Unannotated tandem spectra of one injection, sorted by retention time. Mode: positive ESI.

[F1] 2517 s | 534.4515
123.119, 8 / 137.154, 5 / 169.121, 7 / 257.920, 5 / 267.208, 7 / 343.283, 8 /
404.312, 17 / 407.256, 5 / 432.378, 5 / 434.313, 5 / 435.453, 11 / 446.456, 6 /
447.279, 5 / 453.339, 18 / 460.406, 5 / 471.362, 15 / 473.154, 5 / 474.379, 15 /
476.254, 23 / 479.384, 14 / 488.553, 16 / 489.306, 35 / 490.934, 5 / 498.743, 10 /
516.480, 100 / 517.344, 69 / 518.469, 6 / 525.534, 14

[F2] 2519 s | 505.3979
221.123, 5 / 235.977, 3 / 259.303, 6 / 264.188, 4 / 281.046, 5 / 282.093, 5 /
283.132, 16 / 283.921, 4 / 343.173, 5 / 346.871, 5 / 357.336, 4 / 375.249, 5 /
391.410, 3 / 406.374, 6 / 417.279, 8 / 429.451, 4 / 441.115, 6 / 445.371, 17 /
447.318, 5 / 455.436, 3 / 460.323, 100 / 461.330, 5 / 463.463, 3 / 469.424, 10 /
486.502, 11 / 487.427, 34 / 488.597, 21 / 489.817, 4

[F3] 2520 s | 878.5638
183.978, 100 / 350.290, 2 / 351.376, 2 / 385.350, 1 / 386.329, 1 / 550.352, 5 /
566.422, 1 / 567.328, 2 / 568.469, 5 / 633.659, 3 / 634.624, 14 / 693.609, 3 /
695.612, 1 / 791.602, 5 / 793.657, 1 / 833.598, 4 / 860.566, 3

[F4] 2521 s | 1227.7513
502.741, 22 / 664.514, 15 / 732.529, 14 / 851.605, 21 / 871.415, 11 / 873.680, 27 /
885.813, 19 / 905.231, 34 / 926.286, 18 / 929.544, 34 / 955.692, 6 / 1000.087, 18 /
1019.910, 20 / 1107.047, 17 / 1108.048, 24 / 1124.587, 5 / 1126.954, 7 / 1169.509, 32 /
1191.660, 10 / 1196.694, 16 / 1209.854, 100

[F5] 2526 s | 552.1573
123.097, 2 / 137.038, 2 / 221.250, 2 / 237.050, 100 / 237.974, 4 / 239.190, 9 /
240.281, 2 / 454.372, 1 / 489.410, 1 / 503.061, 22 / 507.563, 3 / 533.445, 2 /
534.455, 8 / 535.114, 16

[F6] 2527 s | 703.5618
184.010, 100 / 184.982, 30 / 186.005, 12 / 644.554, 1 / 685.611, 19 / 686.590, 1 /
703.568, 3

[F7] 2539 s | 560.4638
123.070, 3 / 152.908, 3 / 235.152, 3 / 262.268, 3 / 265.168, 3 / 297.182, 3 /
313.278, 3 / 315.114, 2 / 346.319, 4 / 379.263, 4 / 426.440, 3 / 461.427, 100 /
462.345, 6 / 479.390, 6 / 483.339, 3 / 486.353, 5 / 488.370, 3 / 497.377, 11 /
498.377, 3 / 500.533, 3 / 501.729, 3 / 502.386, 3 / 515.487, 11 / 525.457, 3 /
528.259, 3 / 542.546, 30 / 543.419, 9 / 552.171, 3

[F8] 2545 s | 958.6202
287.048, 5 / 438.243, 6 / 599.672, 9 / 630.518, 8 / 651.724, 24 / 652.681, 44 /
653.590, 100 / 675.562, 5 / 694.710, 8 / 729.785, 7 / 750.675, 5 / 768.476, 5 /
796.609, 4 / 833.022, 8 / 848.802, 4 / 854.888, 5 / 857.538, 8 / 874.326, 9 /
876.853, 11 / 882.634, 5 / 897.793, 4 / 898.705, 5 / 899.791, 6 / 900.729, 20 /
905.702, 4 / 929.321, 9 / 940.769, 31 / 950.135, 5

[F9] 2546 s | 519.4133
127.120, 5 / 175.101, 5 / 188.166, 5 / 194.176, 4 / 227.098, 5 / 232.157, 5 /
246.236, 3 / 277.201, 4 / 281.213, 21 / 297.180, 3 / 307.181, 3 / 385.346, 3 /
389.324, 5 / 414.744, 6 / 429.196, 3 / 445.292, 4 / 455.422, 4 / 456.300, 7 /
459.505, 4 / 460.710, 4 / 473.207, 4 / 474.301, 39 / 475.462, 4 / 483.468, 4 /
484.350, 4 / 501.601, 100 / 502.415, 16 / 503.139, 11

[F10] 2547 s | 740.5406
154.971, 2 / 211.041, 2 / 265.282, 4 / 266.268, 3 / 303.366, 3 / 304.329, 2 /
321.304, 2 / 401.432, 2 / 402.370, 2 / 404.345, 1 / 420.343, 1 / 476.387, 2 /
477.323, 2 / 555.508, 2 / 599.505, 14 / 603.886, 2 / 604.639, 12 / 614.605, 2 /
639.537, 4 / 642.567, 2 / 647.542, 23 / 648.532, 2 / 659.552, 1 / 677.544, 2 /
681.587, 7 / 695.427, 100 / 696.195, 7 / 722.587, 9

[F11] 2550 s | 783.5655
95.085, 1 / 97.100, 1 / 102.055, 15 / 124.999, 3 / 125.025, 1 / 128.037, 1 /
176.992, 1 / 177.102, 1 / 184.072, 100 / 185.076, 15 / 186.077, 4 / 195.002, 53 /
207.997, 1 / 214.946, 4 / 243.212, 1 / 378.110, 1 / 471.176, 2 / 492.463, 3 /
510.475, 5 / 526.460, 1 / 540.471, 1 / 543.028, 1 / 584.512, 7 / 589.515, 9 /
611.501, 3 / 664.462, 2 / 709.407, 4

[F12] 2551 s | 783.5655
183.990, 52 / 185.009, 14 / 194.908, 25 / 214.923, 6 / 471.246, 10 / 509.616, 11 /
510.566, 21 / 527.077, 7 / 545.403, 6 / 583.609, 42 / 584.579, 100 / 589.571, 26 /
599.619, 17 / 601.237, 6 / 611.580, 60 / 629.544, 8 / 641.720, 9 / 642.602, 62 /
664.599, 12 / 671.625, 6 / 681.658, 6 / 682.653, 21 / 709.547, 11 / 723.546, 21 /
724.612, 18 / 725.610, 6 / 764.684, 11 / 765.619, 31

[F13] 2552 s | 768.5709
95.085, 5 / 97.101, 2 / 109.101, 4 / 123.116, 3 / 137.132, 1 / 184.072, 6 /
198.973, 18 / 216.983, 1 / 221.225, 1 / 239.236, 9 / 313.272, 16 / 489.258, 1 /
511.239, 1 / 551.501, 100

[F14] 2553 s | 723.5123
108.879, 1 / 116.945, 1 / 146.981, 12 / 148.997, 2 / 184.072, 5 / 225.081, 1 /
270.216, 1 / 297.156, 1 / 449.266, 1 / 500.485, 4 / 500.546, 2 / 518.487, 3 /
540.472, 100 / 658.866, 1 / 664.464, 34

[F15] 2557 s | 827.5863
269.187, 2 / 287.239, 1 / 324.276, 25 / 361.273, 13 / 441.185, 3 / 496.311, 7 /
542.326, 28 / 583.543, 100 / 584.551, 2 / 643.631, 1 / 644.593, 2 / 764.625, 2 /
767.533, 17 / 768.543, 13 / 769.576, 1 / 782.490, 25 / 809.533, 7

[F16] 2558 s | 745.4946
176.944, 2 / 184.020, 4 / 194.907, 100 / 415.264, 3 / 489.264, 5 / 507.292, 3 /
551.525, 85 / 552.648, 1 / 573.504, 54 / 591.629, 8 / 727.441, 4

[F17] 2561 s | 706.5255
124.999, 3 / 184.072, 100 / 185.076, 24 / 186.077, 11

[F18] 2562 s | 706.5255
184.039, 100 / 185.034, 29 / 186.034, 13 / 688.634, 1

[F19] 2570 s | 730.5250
184.028, 100 / 184.983, 31 / 185.962, 12 / 667.211, 1 / 712.633, 2

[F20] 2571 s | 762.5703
183.977, 15 / 184.979, 2 / 211.001, 1 / 282.072, 1 / 364.313, 1 / 399.326, 7 /
432.224, 1 / 438.336, 1 / 505.131, 2 / 506.260, 2 / 524.349, 1 / 576.699, 1 /
577.564, 43 / 578.366, 1 / 590.568, 3 / 621.505, 100 / 622.550, 1 / 704.478, 10 /
706.468, 6 / 707.468, 1 / 726.281, 1 / 727.140, 3 / 730.556, 2 / 744.568, 11 /
745.545, 1

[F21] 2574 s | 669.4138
195.141, 11 / 283.289, 12 / 351.276, 10 / 358.039, 10 / 416.069, 13 / 431.164, 19 /
432.150, 33 / 433.374, 11 / 473.232, 12 / 474.227, 13 / 475.305, 22 / 483.383, 11 /
484.476, 29 / 522.561, 10 / 544.582, 71 / 545.537, 32 / 546.662, 10 / 563.549, 24 /
564.227, 85 / 570.551, 12 / 587.559, 13 / 606.603, 35 / 611.400, 96 / 613.268, 44 /
623.504, 21 / 624.479, 59 / 651.473, 100 / 660.369, 10

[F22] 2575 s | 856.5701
183.990, 100 / 184.960, 26 / 186.005, 7 / 569.440, 2 / 570.361, 2 / 639.614, 2 /
671.511, 24 / 672.382, 1 / 769.615, 4 / 838.735, 4

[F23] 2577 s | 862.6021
382.023, 3 / 517.341, 3 / 520.656, 4 / 534.485, 3 / 564.367, 6 / 583.612, 20 /
591.738, 4 / 608.359, 3 / 641.678, 3 / 649.631, 7 / 651.704, 3 / 655.758, 11 /
675.794, 3 / 677.699, 100 / 726.665, 8 / 739.613, 3 / 757.696, 5 / 763.692, 3 /
764.670, 4 / 775.595, 22 / 786.474, 12 / 799.622, 10 / 802.525, 12 / 803.722, 12 /
804.576, 35 / 827.639, 3 / 844.629, 32 / 845.825, 5

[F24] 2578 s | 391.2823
113.068, 34 / 141.127, 1 / 148.959, 94 / 166.994, 18 / 233.125, 1 / 251.116, 1 /
260.185, 3 / 261.068, 20 / 265.134, 1 / 279.109, 100 / 279.829, 1 / 289.182, 1 /
309.031, 2 / 328.269, 1 / 331.197, 1 / 346.202, 2 / 355.361, 1 / 373.294, 11 /
374.208, 1

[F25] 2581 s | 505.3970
122.929, 5 / 195.060, 5 / 213.184, 5 / 221.175, 7 / 281.071, 49 / 282.007, 24 /
283.030, 85 / 284.086, 7 / 341.175, 7 / 344.660, 6 / 391.942, 7 / 417.203, 16 /
424.333, 7 / 431.405, 9 / 441.372, 5 / 442.294, 17 / 447.393, 20 / 449.466, 6 /
459.399, 10 / 460.420, 100 / 468.743, 11 / 469.475, 17 / 477.509, 7 / 486.594, 8 /
487.457, 73 / 488.450, 36 / 489.177, 12 / 496.978, 22

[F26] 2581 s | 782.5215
184.014, 47 / 185.089, 5 / 231.122, 2 / 324.300, 4 / 341.391, 2 / 361.348, 2 /
390.209, 2 / 509.534, 19 / 551.685, 4 / 552.677, 2 / 565.652, 4 / 583.558, 100 /
584.366, 3 / 587.643, 3 / 597.639, 3 / 599.721, 2 / 601.696, 6 / 641.583, 17 /
663.575, 8 / 670.604, 7 / 681.594, 20 / 683.623, 2 / 719.478, 4 / 722.573, 2 /
723.644, 5 / 763.824, 3 / 764.636, 24 / 765.569, 2

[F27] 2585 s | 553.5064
123.071, 12 / 124.069, 5 / 125.062, 5 / 137.044, 12 / 138.127, 6 / 139.142, 4 /
151.072, 5 / 152.135, 4 / 165.081, 5 / 179.185, 3 / 221.186, 10 / 222.217, 10 /
239.182, 100 / 240.191, 99 / 241.191, 11

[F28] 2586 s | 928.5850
248.138, 10 / 353.343, 19 / 465.372, 9 / 476.417, 8 / 497.416, 12 / 591.341, 8 /
599.683, 10 / 623.598, 16 / 625.707, 22 / 662.381, 14 / 685.789, 12 / 753.470, 11 /
768.827, 13 / 785.609, 15 / 800.537, 11 / 805.723, 8 / 810.531, 9 / 812.639, 12 /
826.711, 17 / 840.637, 9 / 846.578, 11 / 850.931, 9 / 868.680, 11 / 869.724, 16 /
870.685, 12 / 896.612, 12 / 910.738, 100 / 911.649, 18

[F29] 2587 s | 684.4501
100.112, 5 / 118.049, 14 / 119.052, 4 / 119.086, 4 / 149.044, 38 / 167.055, 9 /
184.072, 54 / 221.083, 29 / 223.060, 4 / 225.042, 29 / 238.254, 5 / 239.094, 16 /
250.252, 35 / 266.996, 4 / 281.050, 14 / 285.008, 30 / 299.060, 13 / 324.990, 4 /
341.017, 49 / 355.069, 25 / 359.027, 74 / 373.346, 3 / 400.984, 10 / 407.011, 3 /
418.996, 4 / 443.175, 17 / 499.237, 100 / 555.297, 19

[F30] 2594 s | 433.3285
85.100, 28 / 127.080, 61 / 141.053, 65 / 148.956, 23 / 167.051, 2 / 209.079, 2 /
210.986, 4 / 239.002, 3 / 275.148, 92 / 276.075, 2 / 289.121, 100 / 293.183, 30 /
303.258, 2 / 307.185, 35 / 319.069, 8 / 320.905, 40 / 321.875, 5 / 322.948, 32 /
324.041, 2 / 370.272, 8 / 375.333, 2 / 387.373, 2 / 388.325, 7 / 397.234, 2 /
414.475, 2 / 415.394, 16 / 416.407, 9 / 417.269, 2

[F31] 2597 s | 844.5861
184.029, 2 / 264.238, 9 / 490.550, 1 / 502.477, 10 / 504.420, 2 / 520.613, 10 /
548.177, 1 / 551.508, 21 / 578.046, 1 / 604.536, 1 / 605.615, 4 / 626.693, 3 /
627.563, 100 / 628.443, 1 / 657.612, 2 / 659.711, 23 / 703.516, 2 / 746.624, 1 /
752.474, 3 / 781.558, 2 / 782.913, 1 / 784.500, 6 / 785.579, 6 / 799.649, 2 /
812.523, 1 / 826.681, 11

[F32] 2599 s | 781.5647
184.022, 100 / 184.976, 13 / 231.055, 3 / 313.390, 1 / 363.405, 4 / 364.411, 1 /
418.337, 2 / 451.413, 2 / 543.373, 3 / 551.738, 8 / 609.587, 2 / 640.643, 1 /
677.409, 1 / 680.684, 1 / 682.533, 1 / 694.266, 1 / 707.512, 2 / 717.712, 1 /
722.568, 1 / 735.740, 1 / 736.472, 1 / 763.037, 4 / 763.645, 15

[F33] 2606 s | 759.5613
183.972, 100 / 185.001, 14 / 281.022, 40 / 281.978, 24 / 341.045, 10 / 342.097, 7 /
355.181, 9 / 356.194, 4 / 416.073, 6 / 425.329, 6 / 429.130, 16 / 430.075, 19 /
503.147, 18 / 504.194, 56 / 565.440, 4 / 575.546, 17 / 576.534, 7 / 587.554, 50 /
618.656, 9 / 661.426, 7 / 681.912, 5 / 699.578, 10 / 700.560, 12 / 703.506, 7 /
716.573, 4 / 740.392, 5 / 741.625, 39 / 742.687, 5

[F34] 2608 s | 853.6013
269.221, 2 / 324.316, 8 / 325.168, 1 / 350.419, 16 / 361.336, 8 / 387.343, 6 /
441.373, 2 / 467.529, 2 / 477.422, 1 / 496.384, 1 / 522.384, 4 / 541.402, 1 /
542.338, 17 / 568.364, 7 / 591.763, 1 / 609.569, 100 / 610.408, 3 / 768.539, 1 /
772.737, 1 / 790.616, 1 / 793.506, 2 / 805.590, 2 / 807.702, 1 / 808.602, 16 /
809.716, 1 / 835.651, 5

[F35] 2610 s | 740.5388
154.949, 6 / 184.206, 11 / 185.101, 8 / 302.304, 15 / 342.413, 9 / 377.363, 19 /
421.265, 16 / 477.380, 19 / 511.442, 7 / 555.651, 14 / 567.613, 8 / 568.650, 13 /
571.479, 18 / 595.641, 6 / 599.660, 31 / 604.744, 26 / 608.782, 7 / 621.537, 9 /
622.674, 8 / 639.716, 7 / 642.710, 7 / 647.508, 18 / 659.727, 10 / 677.717, 21 /
694.586, 11 / 695.648, 100 / 722.744, 35 / 723.633, 20

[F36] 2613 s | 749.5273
184.032, 57 / 185.124, 11 / 364.415, 6 / 385.174, 4 / 390.213, 8 / 391.431, 5 /
438.270, 4 / 451.526, 4 / 489.383, 8 / 564.644, 9 / 575.633, 7 / 576.629, 31 /
577.605, 64 / 578.615, 100 / 579.572, 8 / 606.611, 9 / 608.567, 8 / 623.722, 13 /
650.691, 6 / 651.759, 11 / 669.668, 5 / 686.710, 8 / 688.340, 4 / 690.391, 30 /
691.491, 29 / 704.775, 7 / 731.632, 39 / 732.544, 16

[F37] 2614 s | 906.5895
341.117, 22 / 355.128, 24 / 417.049, 6 / 429.118, 41 / 522.609, 6 / 561.400, 6 /
573.574, 6 / 586.634, 6 / 591.591, 6 / 593.572, 13 / 601.546, 40 / 607.032, 8 /
633.488, 6 / 650.520, 6 / 651.563, 10 / 703.813, 8 / 826.018, 6 / 843.729, 17 /
844.953, 7 / 846.673, 14 / 847.889, 16 / 848.630, 100 / 861.930, 16 / 871.771, 10 /
874.573, 7 / 888.568, 41 / 889.804, 15 / 890.805, 5

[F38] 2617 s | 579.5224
121.019, 5 / 123.081, 6 / 124.095, 4 / 135.064, 11 / 135.994, 6 / 137.117, 7 /
149.170, 8 / 150.088, 7 / 151.038, 9 / 152.103, 5 / 163.142, 4 / 165.152, 6 /
222.271, 6 / 239.189, 46 / 240.156, 44 / 241.168, 12 / 247.232, 19 / 248.227, 18 /
249.183, 8 / 265.188, 79 / 266.181, 100 / 267.192, 37 / 321.240, 17 / 322.233, 23 /
323.313, 11 / 504.566, 15 / 505.506, 19 / 561.621, 5

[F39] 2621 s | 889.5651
269.307, 3 / 270.231, 3 / 289.262, 1 / 341.347, 5 / 342.365, 4 / 343.335, 3 /
344.322, 4 / 345.426, 2 / 417.170, 2 / 584.472, 2 / 610.685, 1 / 621.787, 1 /
625.616, 1 / 627.614, 26 / 628.607, 27 / 629.603, 100 / 630.673, 2 / 704.648, 21 /
717.840, 1 / 770.881, 1 / 813.575, 1 / 826.672, 2 / 829.689, 4 / 830.669, 2 /
831.768, 5 / 857.698, 1 / 870.894, 2 / 871.775, 10

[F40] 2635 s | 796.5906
339.290, 1 / 552.583, 2 / 577.628, 16 / 578.658, 35 / 579.574, 100 / 580.370, 6 /
624.680, 2 / 625.598, 33

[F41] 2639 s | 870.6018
184.059, 7 / 341.294, 2 / 342.283, 2 / 566.419, 2 / 577.566, 60 / 578.464, 2 /
579.383, 1 / 599.561, 1 / 610.900, 1 / 626.511, 4 / 627.355, 1 / 630.047, 1 /
651.647, 8 / 652.643, 24 / 653.603, 100 / 671.538, 1 / 685.717, 11 / 729.583, 1 /
770.583, 1 / 771.841, 1 / 783.471, 2 / 807.722, 4 / 810.655, 6 / 811.571, 2 /
812.613, 5 / 825.644, 2 / 852.610, 11 / 853.664, 2

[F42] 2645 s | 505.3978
142.905, 8 / 193.101, 7 / 245.243, 7 / 269.248, 8 / 281.174, 8 / 282.036, 6 /
283.296, 13 / 311.245, 6 / 347.203, 11 / 368.246, 6 / 375.299, 9 / 392.188, 8 /
406.442, 7 / 407.303, 8 / 413.394, 7 / 417.120, 7 / 431.377, 7 / 442.369, 22 /
445.275, 18 / 447.433, 14 / 460.420, 56 / 462.174, 6 / 469.546, 7 / 486.805, 21 /
487.489, 100 / 488.453, 35 / 489.169, 29 / 497.444, 9

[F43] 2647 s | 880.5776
184.082, 60 / 351.291, 3 / 387.438, 2 / 388.349, 3 / 523.459, 1 / 552.457, 1 /
568.361, 5 / 569.361, 3 / 570.450, 1 / 575.639, 1 / 577.736, 3 / 627.634, 4 /
635.694, 3 / 636.597, 21 / 652.634, 4 / 793.566, 2 / 822.622, 100 / 823.505, 3 /
834.938, 2 / 835.615, 6 / 862.685, 4 / 863.762, 1

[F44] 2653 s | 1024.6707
243.184, 4 / 264.318, 12 / 290.247, 4 / 490.422, 4 / 520.569, 19 / 538.473, 7 /
643.546, 7 / 645.207, 4 / 664.578, 3 / 700.666, 5 / 701.444, 4 / 743.930, 5 /
761.230, 5 / 783.492, 4 / 830.520, 10 / 838.739, 4 / 844.627, 7 / 862.654, 11 /
892.632, 4 / 907.722, 4 / 921.590, 6 / 948.715, 6 / 966.873, 7 / 971.733, 5 /
979.146, 4 / 980.709, 4 / 1006.821, 100 / 1007.798, 5

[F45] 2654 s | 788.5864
184.025, 25 / 185.022, 2 / 210.987, 1 / 339.392, 2 / 399.238, 3 / 457.110, 2 /
458.267, 2 / 532.401, 2 / 575.566, 4 / 603.590, 100 / 604.580, 3 / 605.633, 1 /
615.523, 4 / 616.510, 29 / 617.503, 2 / 618.388, 2 / 634.691, 3 / 647.572, 22 /
725.632, 2 / 728.618, 2 / 729.548, 2 / 730.659, 32 / 732.557, 6 / 733.573, 3 /
743.638, 2 / 756.642, 2 / 770.613, 18 / 771.708, 3

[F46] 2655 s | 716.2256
184.005, 32 / 207.255, 1 / 223.057, 3 / 266.887, 2 / 281.078, 7 / 297.111, 9 /
341.082, 5 / 355.020, 23 / 371.068, 22 / 429.106, 100 / 430.099, 2 / 445.137, 50 /
446.071, 2 / 503.232, 1 / 519.216, 9 / 649.657, 2 / 651.141, 10 / 653.655, 1 /
665.692, 3 / 667.115, 75 / 680.237, 2 / 681.256, 41 / 698.677, 1

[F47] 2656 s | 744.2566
184.032, 11 / 207.096, 2 / 223.054, 2 / 267.089, 2 / 280.982, 8 / 297.136, 6 /
341.116, 5 / 355.067, 24 / 371.124, 23 / 429.086, 100 / 429.955, 3 / 445.095, 35 /
503.226, 3 / 519.246, 3 / 525.407, 1 / 526.316, 2 / 603.764, 2 / 650.398, 3 /
651.189, 5 / 667.153, 29 / 680.356, 2 / 681.242, 28 / 684.602, 3 / 685.634, 1 /
687.452, 1 / 688.409, 2 / 725.816, 2 / 726.606, 3

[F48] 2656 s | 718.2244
112.953, 5 / 114.012, 5 / 119.982, 4 / 165.886, 4 / 177.965, 5 / 180.890, 4 /
184.072, 100 / 185.077, 10 / 271.056, 4 / 283.737, 5 / 289.043, 5 / 378.310, 4 /
382.378, 5 / 604.563, 5 / 697.466, 5

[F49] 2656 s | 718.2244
183.988, 29 / 185.152, 4 / 281.109, 5 / 283.089, 3 / 355.088, 15 / 356.076, 7 /
357.057, 12 / 371.134, 18 / 372.225, 10 / 373.112, 17 / 429.135, 37 / 430.111, 24 /
431.072, 68 / 432.017, 3 / 445.173, 16 / 446.137, 12 / 447.198, 34 / 505.065, 3 /
519.483, 4 / 521.163, 5 / 653.192, 13 / 667.287, 6 / 668.515, 19 / 669.190, 100 /
682.561, 6 / 683.341, 69 / 699.829, 4 / 700.662, 5

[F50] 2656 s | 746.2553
184.016, 45 / 223.123, 6 / 297.043, 6 / 299.119, 5 / 343.082, 6 / 355.114, 19 /
356.078, 11 / 357.096, 16 / 371.010, 14 / 372.097, 10 / 373.071, 15 / 429.062, 47 /
430.084, 38 / 431.107, 98 / 445.108, 24 / 446.157, 13 / 447.103, 29 / 521.055, 11 /
575.496, 100 / 653.046, 14 / 668.148, 11 / 669.159, 59 / 682.201, 6 / 683.215, 53 /
686.539, 9 / 687.608, 5 / 727.794, 6 / 728.581, 25

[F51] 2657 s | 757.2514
124.999, 2 / 125.854, 1 / 127.079, 1 / 184.072, 100 / 185.076, 24 / 185.930, 1 /
186.077, 12 / 202.948, 1 / 233.170, 1 / 289.333, 1 / 296.294, 1 / 392.740, 1 /
443.307, 1 / 546.810, 1 / 704.702, 1

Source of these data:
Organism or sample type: Mus musculus
Instrument: LTQ Orbitrap Velos Pro
Study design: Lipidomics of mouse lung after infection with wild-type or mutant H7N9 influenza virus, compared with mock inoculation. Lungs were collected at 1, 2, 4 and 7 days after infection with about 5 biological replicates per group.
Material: lung
Method: lipidomics LC-MS/MS positive mode, LTQ Orbitrap Velos Pro
Time: 7 days
Project: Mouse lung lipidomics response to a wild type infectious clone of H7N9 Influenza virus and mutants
